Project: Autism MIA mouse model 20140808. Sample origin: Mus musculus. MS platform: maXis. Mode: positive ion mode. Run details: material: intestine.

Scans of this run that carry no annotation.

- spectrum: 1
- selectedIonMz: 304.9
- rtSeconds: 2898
Mass;relative abundance
173.1;0.495
215.9;0.761
239.4;0.569
245.9;0.743
251.1;0.514
252.9;0.495
256.9;0.514
261.7;0.514
262.0;0.523
263.9;1.000
269.9;0.587
285.0;0.615
289.9;0.578
290.9;0.504

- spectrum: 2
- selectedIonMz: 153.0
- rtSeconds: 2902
Mass;relative abundance
68.6;0.366
89.5;0.482
90.0;0.464
106.9;0.420
107.8;0.500
116.9;0.759
118.9;0.393
121.0;0.589
125.0;0.366
128.0;0.500
129.5;0.402
134.0;0.366
134.9;1.000
153.0;0.357

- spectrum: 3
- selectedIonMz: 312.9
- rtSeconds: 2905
Mass;relative abundance
204.5;0.396
258.9;0.463
259.9;0.409
262.9;0.490
272.4;0.383
276.9;0.785
277.9;0.409
284.0;0.403
290.9;0.416
294.9;1.000
295.9;0.557
298.9;0.383
301.0;0.436
312.9;0.772

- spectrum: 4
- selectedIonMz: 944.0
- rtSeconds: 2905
Mass;relative abundance
234.3;0.032
612.2;0.121
674.2;0.174
677.3;0.411
774.7;0.126
819.6;0.153
820.6;0.111
838.6;0.179
851.1;0.232
874.1;0.174
889.7;0.253
898.6;0.105
944.0;1.000
944.1;0.200

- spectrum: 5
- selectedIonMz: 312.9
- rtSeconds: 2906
Mass;relative abundance
130.9;0.386
213.9;0.333
244.9;0.346
251.9;0.333
253.5;0.412
258.9;0.536
260.9;0.418
276.9;0.856
278.9;0.471
294.9;1.000
295.9;0.359
296.9;0.503
306.9;0.451
312.9;0.778

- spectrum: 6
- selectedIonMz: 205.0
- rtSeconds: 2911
Mass;relative abundance
78.0;0.463
105.0;0.553
127.0;0.439
162.0;0.585
163.0;0.463
165.0;0.423
165.5;0.415
167.0;0.708
170.5;0.406
180.0;0.455
180.4;0.447
181.0;0.480
181.9;0.406
185.0;1.000

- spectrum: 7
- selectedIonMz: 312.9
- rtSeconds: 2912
Mass;relative abundance
249.9;0.558
258.9;0.667
269.9;0.783
276.9;1.000
277.2;0.533
277.9;0.508
278.9;0.742
286.5;0.475
286.9;0.950
290.9;0.742
294.9;0.617
295.0;0.517
299.9;0.483
312.9;0.733

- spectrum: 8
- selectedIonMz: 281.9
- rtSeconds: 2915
Mass;relative abundance
124.0;0.405
194.0;0.405
215.5;0.438
216.0;0.579
225.9;0.463
231.4;0.405
234.4;0.455
242.1;0.471
245.9;0.570
251.9;0.446
252.4;0.496
258.4;0.430
260.9;1.000
269.9;0.604

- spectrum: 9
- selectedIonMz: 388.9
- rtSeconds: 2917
Mass;relative abundance
282.9;0.732
308.9;0.471
310.9;0.391
318.9;0.529
330.4;0.427
336.9;0.507
346.9;1.000
351.4;0.442
354.9;0.420
360.2;0.435
364.9;0.420
369.6;0.413
371.3;0.442
371.8;0.493

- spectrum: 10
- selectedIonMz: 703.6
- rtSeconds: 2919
Mass;relative abundance
184.1;1.000
252.3;0.475
514.7;0.367
556.7;0.533
570.4;0.325
586.7;0.358
598.7;0.308
603.3;0.342
606.8;0.292
613.2;0.358
629.6;0.450
638.7;0.292
655.7;0.417
665.0;0.383

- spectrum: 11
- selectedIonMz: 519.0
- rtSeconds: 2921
Mass;relative abundance
372.9;0.433
389.5;0.440
403.4;0.381
434.8;0.358
436.1;0.582
460.8;0.343
464.8;0.388
479.5;0.530
489.5;0.373
490.3;0.492
498.5;1.000
499.0;0.485
507.5;0.604
508.0;0.515

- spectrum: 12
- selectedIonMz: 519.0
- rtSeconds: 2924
Mass;relative abundance
342.2;0.373
351.0;0.300
362.0;0.293
442.5;0.353
445.8;0.347
447.2;0.320
447.8;0.353
461.0;0.313
489.5;0.407
498.5;1.000
498.6;0.420
499.0;0.400
507.5;0.833
508.0;0.440

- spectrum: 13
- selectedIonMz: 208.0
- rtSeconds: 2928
Mass;relative abundance
137.5;0.240
145.6;0.252
153.0;0.260
155.1;0.223
157.0;0.265
162.0;0.244
167.0;0.374
175.0;0.231
181.4;0.227
185.0;1.000
188.5;0.273
192.9;0.223
193.1;0.223
194.0;0.407

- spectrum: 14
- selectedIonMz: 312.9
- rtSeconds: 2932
Mass;relative abundance
143.7;0.232
258.9;0.336
261.4;0.325
263.9;0.328
272.4;0.314
276.9;1.000
278.9;0.365
282.3;0.251
294.9;0.915
296.4;0.236
297.9;0.314
299.9;0.398
300.9;0.310
312.9;0.590

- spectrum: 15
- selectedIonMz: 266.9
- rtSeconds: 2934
Mass;relative abundance
76.8;0.422
139.0;0.457
181.0;0.379
198.9;1.000
211.0;0.379
225.9;0.448
227.9;0.431
230.9;0.466
230.9;0.379
233.9;0.466
240.4;0.474
242.9;0.500
252.4;0.414
256.0;0.466

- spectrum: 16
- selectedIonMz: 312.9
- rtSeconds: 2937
Mass;relative abundance
242.9;0.373
249.9;0.608
253.4;0.386
258.9;0.562
259.9;0.438
261.4;0.444
264.9;0.444
273.4;0.503
276.9;0.673
283.9;0.405
294.9;1.000
296.9;0.549
299.9;0.399
312.9;0.497

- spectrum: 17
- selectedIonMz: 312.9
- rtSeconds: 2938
Mass;relative abundance
235.9;0.318
262.4;0.288
272.4;0.429
276.9;0.876
277.9;0.612
278.9;0.424
288.9;0.577
290.9;0.471
294.9;0.800
298.4;0.312
299.9;0.300
300.4;0.494
308.4;0.306
312.9;1.000

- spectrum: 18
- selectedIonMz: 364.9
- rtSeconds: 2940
Mass;relative abundance
227.6;0.500
250.9;0.600
256.9;0.583
276.8;0.525
280.4;0.475
293.4;0.533
296.4;0.467
305.9;1.000
309.4;0.500
330.6;0.500
333.9;0.542
346.9;0.758
353.9;0.475
364.9;0.492

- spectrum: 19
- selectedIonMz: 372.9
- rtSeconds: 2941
Mass;relative abundance
197.5;0.493
288.9;0.360
302.9;0.393
305.9;0.387
314.4;0.387
314.4;0.433
329.9;0.373
336.9;0.720
344.9;0.353
354.9;1.000
355.6;0.533
355.9;0.413
360.3;0.333
372.9;0.347

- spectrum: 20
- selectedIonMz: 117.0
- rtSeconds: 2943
Mass;relative abundance
88.9;0.198
90.3;0.531
92.0;0.420
107.0;0.580
116.9;1.000

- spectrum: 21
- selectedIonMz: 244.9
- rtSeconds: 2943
Mass;relative abundance
128.2;0.478
130.1;0.426
160.9;0.539
174.9;0.565
205.0;0.443
209.6;0.522
211.9;0.557
217.9;0.452
219.0;0.478
219.2;0.461
224.9;0.435
230.9;1.000
231.4;0.435
242.0;0.487

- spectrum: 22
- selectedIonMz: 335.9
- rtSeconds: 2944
Mass;relative abundance
79.9;0.424
197.2;0.440
269.9;0.448
276.9;0.656
277.4;0.560
278.9;0.536
281.9;0.488
290.9;0.432
294.9;1.000
296.0;0.432
299.9;0.576
300.4;0.432
312.9;0.632
317.9;0.584

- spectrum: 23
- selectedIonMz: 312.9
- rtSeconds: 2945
Mass;relative abundance
221.1;0.293
226.9;0.288
247.4;0.283
251.9;0.288
258.0;0.293
258.9;0.338
276.4;0.273
276.9;0.697
277.9;0.283
284.9;0.298
290.9;0.308
294.9;1.000
296.9;0.424
312.9;0.510

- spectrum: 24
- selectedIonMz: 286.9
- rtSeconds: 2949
Mass;relative abundance
58.1;0.425
176.9;0.483
217.0;0.767
220.9;0.567
231.4;0.425
235.0;0.442
244.9;1.000
255.9;0.533
258.9;0.508
260.9;0.433
261.4;0.492
261.4;0.408
266.6;0.467
268.0;0.467

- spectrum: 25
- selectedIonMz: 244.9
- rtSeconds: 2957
Mass;relative abundance
154.0;0.500
154.9;0.527
166.5;0.491
194.1;0.519
202.0;0.620
204.0;0.537
209.1;0.481
209.6;1.000
217.0;0.472
219.9;0.546
221.4;0.500
230.9;0.527
231.4;0.546
240.9;0.463

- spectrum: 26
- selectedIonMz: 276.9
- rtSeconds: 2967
Mass;relative abundance
57.4;0.304
65.1;0.345
129.7;0.304
137.0;0.283
183.9;0.412
198.9;0.536
212.9;0.289
216.9;0.768
235.0;1.000
251.9;0.320
253.0;0.294
255.6;0.289
256.0;0.304
272.9;0.392

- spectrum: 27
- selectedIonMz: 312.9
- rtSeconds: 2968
Mass;relative abundance
234.9;0.349
258.9;0.576
259.4;0.343
261.9;0.360
268.9;0.355
270.9;0.366
276.9;0.918
277.9;0.337
283.4;0.372
294.9;0.988
300.9;0.390
310.4;0.343
312.9;1.000
313.2;0.343

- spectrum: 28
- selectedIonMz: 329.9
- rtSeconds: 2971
Mass;relative abundance
58.2;0.344
194.9;0.438
235.9;0.422
245.9;0.352
248.9;0.336
263.9;1.000
263.9;0.352
290.9;0.758
296.4;0.484
298.9;0.414
299.9;0.422
303.0;0.398
308.0;0.352
314.9;0.383

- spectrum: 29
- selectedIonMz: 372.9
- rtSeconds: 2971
Mass;relative abundance
51.8;0.263
82.0;0.326
203.8;0.343
272.9;0.251
279.9;0.263
329.9;0.617
335.4;0.269
335.9;0.377
336.9;0.457
344.5;0.274
346.4;0.343
354.9;1.000
368.9;0.314
372.9;0.263

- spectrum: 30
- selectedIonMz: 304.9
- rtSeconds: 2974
Mass;relative abundance
94.5;0.568
197.0;0.610
227.9;1.000
237.9;0.763
238.2;0.483
242.9;0.678
245.9;0.644
261.9;0.551
262.9;0.687
263.9;0.813
265.9;0.636
281.9;0.636
282.9;0.491
298.9;0.559

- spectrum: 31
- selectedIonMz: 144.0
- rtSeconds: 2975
Mass;relative abundance
89.5;0.393
98.0;0.268
99.0;0.208
104.0;0.280
107.0;0.310
114.0;0.190
116.0;0.256
122.0;0.262
125.0;0.262
126.0;0.208
134.0;1.000
134.1;0.244
134.5;0.315
134.9;0.298

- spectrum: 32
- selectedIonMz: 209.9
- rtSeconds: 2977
Mass;relative abundance
116.0;0.563
122.0;0.358
125.0;0.735
125.5;0.424
134.0;1.000
134.1;0.344
143.0;0.364
143.5;0.344
157.0;0.358
164.0;0.377
166.0;0.344
166.9;0.344
168.9;0.344
185.0;0.755

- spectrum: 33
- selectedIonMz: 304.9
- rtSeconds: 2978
Mass;relative abundance
209.9;0.461
227.9;0.665
238.9;0.395
240.9;0.377
243.9;0.545
245.9;0.335
245.9;0.503
262.4;0.341
263.9;1.000
264.9;0.359
269.9;0.329
272.9;0.323
281.9;0.587
298.0;0.335

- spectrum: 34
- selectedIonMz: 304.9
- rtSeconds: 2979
Mass;relative abundance
186.1;0.420
209.9;0.350
213.4;0.392
227.9;0.461
234.9;0.469
235.0;0.329
237.9;0.951
238.9;0.385
245.9;0.350
247.9;0.378
263.9;1.000
274.9;0.371
281.9;0.692
283.9;0.406

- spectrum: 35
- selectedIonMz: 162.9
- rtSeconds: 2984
Mass;relative abundance
47.9;0.443
83.5;0.374
98.0;0.348
100.4;0.356
122.0;0.391
125.0;0.896
125.5;0.417
130.1;0.339
134.0;0.609
134.9;1.000
137.4;0.443
139.6;0.374
140.0;0.409
143.0;0.991

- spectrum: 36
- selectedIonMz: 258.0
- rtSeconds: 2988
Mass;relative abundance
153.0;0.306
198.5;0.367
198.9;0.340
210.4;0.347
214.9;0.313
216.9;0.898
216.9;0.517
220.9;0.326
234.9;1.000
236.9;0.320
238.0;0.442
250.9;0.490
252.9;0.653
257.9;0.544

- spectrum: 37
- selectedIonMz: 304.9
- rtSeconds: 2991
Mass;relative abundance
168.1;0.304
177.1;0.270
207.0;0.265
221.9;0.289
227.9;0.436
242.9;0.255
259.4;0.279
263.9;1.000
264.9;0.348
272.9;0.265
274.9;0.279
281.9;0.358
283.9;0.240
287.9;0.309

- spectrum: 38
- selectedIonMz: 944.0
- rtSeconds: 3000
Mass;relative abundance
73.3;0.099
440.9;0.153
615.4;0.078
790.0;0.054
860.6;0.063
884.1;0.078
884.4;0.084
887.6;0.059
896.8;0.054
909.6;0.105
914.1;0.084
920.3;0.067
925.9;0.075
944.0;1.000

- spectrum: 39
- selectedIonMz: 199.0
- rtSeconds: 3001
Mass;relative abundance
72.6;0.168
131.0;0.225
139.0;0.257
139.0;0.283
157.0;1.000
158.0;0.234
159.0;0.251
162.9;0.153
175.0;0.650
177.0;0.188
183.0;0.159
186.1;0.159
199.0;0.153
199.0;0.185
